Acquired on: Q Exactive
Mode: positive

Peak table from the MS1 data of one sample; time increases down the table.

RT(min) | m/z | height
5.88 | 142.050 | 6.0e4
5.88 | 772.619 | 4.6e4
5.91 | 348.161 | 7.1e4
5.93 | 377.145 | 1.2e5
5.93 | 220.094 | 8.3e4
5.93 | 93.021 | 7.8e4
5.93 | 116.143 | 6.8e4
5.93 | 101.115 | 6.5e4
5.93 | 594.153 | 6.2e4
5.93 | 126.074 | 5.3e4
5.96 | 72.044 | 2.5e5
5.96 | 210.061 | 2.0e5
5.96 | 144.081 | 1.1e5
5.96 | 198.104 | 8.6e4
5.98 | 392.118 | 5.2e5
5.98 | 224.076 | 4.3e5
5.98 | 328.120 | 3.4e5
5.98 | 322.106 | 3.0e5
5.98 | 131.082 | 2.8e5
5.98 | 135.028 | 2.6e5
5.98 | 382.133 | 2.0e5
5.98 | 146.060 | 1.8e5
5.98 | 172.106 | 1.7e5
5.98 | 219.097 | 1.3e5
5.98 | 262.092 | 1.3e5
5.98 | 185.165 | 1.1e5
5.98 | 118.065 | 1.0e5
5.98 | 86.060 | 9.9e4
5.98 | 215.066 | 7.9e4
5.98 | 548.148 | 7.8e4
5.98 | 105.954 | 7.2e4
5.98 | 589.176 | 7.2e4
5.98 | 276.071 | 7.2e4
5.98 | 126.101 | 6.9e4
5.98 | 354.066 | 5.7e4
5.98 | 310.112 | 5.6e4
5.98 | 588.139 | 4.7e4
6.01 | 84.044 | 4.6e5
6.01 | 140.044 | 3.2e5
6.01 | 90.055 | 3.2e5
